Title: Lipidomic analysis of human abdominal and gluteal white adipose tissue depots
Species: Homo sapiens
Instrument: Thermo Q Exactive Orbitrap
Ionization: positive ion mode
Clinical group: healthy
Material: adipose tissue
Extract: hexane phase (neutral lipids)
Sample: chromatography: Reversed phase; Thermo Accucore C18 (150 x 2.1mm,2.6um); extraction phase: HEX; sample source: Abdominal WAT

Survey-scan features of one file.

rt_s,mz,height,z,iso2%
880,668.5835,5.9e5,1,-
880,673.5391,4.1e5,1,-
880,666.6043,4.0e5,1,-
880,671.5602,3.3e5,-,-
883,414.2702,1.1e6,1,-
883,699.5546,3.0e5,1,-
883,787.6420,1.6e5,-,-
883,391.1078,7.8e4,-,-
883,820.7036,7.1e4,-,-
883,257.0999,6.7e4,-,-
885,343.1318,2.5e5,-,-
885,782.6871,1.9e5,1,-
885,573.8508,1.5e5,-,-
888,479.2625,9.2e4,-,-
891,677.5127,7.0e5,1,14
891,508.5462,2.4e5,-,-
893,863.6761,1.1e5,-,-
893,799.6435,9.4e4,-,-
896,654.6171,7.7e5,1,-
896,638.6570,5.3e5,1,-
896,758.6299,2.5e5,1,-
896,341.3053,2.2e5,-,-
896,763.5856,2.1e5,-,-
896,605.5505,1.6e5,-,-
896,631.5547,1.4e5,-,-
899,834.7191,7.9e5,1,-
899,839.6742,7.3e5,1,-
899,634.6143,3.0e5,-,-
899,855.6468,9.7e4,-,-
899,502.3746,9.1e4,-,-
899,308.2799,9.0e4,-,-
899,709.8262,8.6e4,-,-
899,781.6753,7.9e4,-,-
899,558.8579,6.8e4,-,-
902,808.7034,7.3e5,1,-
902,813.6587,7.1e5,1,-
902,453.1665,7.1e4,-,-
904,552.1979,8.6e4,-,-
904,279.1804,8.2e4,-,-
907,619.5283,8.5e5,1,-
907,614.5729,3.4e5,-,-
907,536.1665,7.4e4,-,-
910,906.2603,1.2e6,1,73
910,860.7348,8.5e5,1,-
910,865.6902,7.1e5,1,-
910,275.2585,1.2e5,-,-
910,385.2104,1.0e5,-,-
910,454.2936,9.0e4,-,-
912,755.5604,7.9e5,1,18
912,648.6299,4.7e5,1,-
912,878.7451,2.6e5,1,-
915,781.5760,2.5e5,-,-
915,507.1386,1.0e5,-,-
915,378.9009,7.6e4,-,-
918,765.6014,1.2e6,1,-
918,904.7610,4.8e5,1,-
918,930.7763,4.2e5,1,-
918,935.7343,2.0e5,1,-
918,852.7289,1.3e5,-,-
918,252.1890,1.3e5,-,-
918,644.4955,9.5e4,-,-
918,651.3361,8.2e4,-,-
920,628.6011,1.2e6,1,-
920,912.7673,5.1e5,1,-
920,550.4172,9.3e4,-,-
923,917.7219,4.3e5,1,-
923,794.6872,2.6e5,1,-
923,409.3317,2.5e5,-,-
923,799.6422,2.3e5,1,-
923,383.3158,2.3e5,-,-
923,909.7189,1.8e5,1,-
923,417.3462,1.1e5,-,-
923,779.6587,1.0e5,-,-
923,474.3797,8.7e4,-,-
923,319.2846,8.2e4,-,-
923,429.2611,8.2e4,-,-
926,791.6171,1.3e6,1,15
926,807.5909,3.1e5,1,-
926,311.9294,1.6e5,-,-
926,412.8537,1.1e5,-,-
926,415.1064,9.2e4,-,-
926,789.6817,8.6e4,-,-
926,469.3934,7.5e4,-,-
928,423.1995,3.5e5,-,-
928,768.6713,2.0e5,-,-
928,773.6256,1.3e5,-,-
928,259.1908,7.6e4,-,-
931,299.1105,2.4e5,-,-
931,252.9975,9.7e4,-,-
934,670.5995,9.0e5,1,-
934,886.7503,8.3e5,1,-
934,891.7060,6.9e5,1,-
934,782.5828,6.4e5,1,-
934,675.5545,5.9e5,1,-
934,677.5131,3.6e5,-,-
934,907.6791,1.1e5,-,-
936,787.5391,4.1e5,-,-
936,784.6453,3.1e5,1,-
936,789.6007,2.3e5,1,-
936,909.7929,1.1e5,-,-
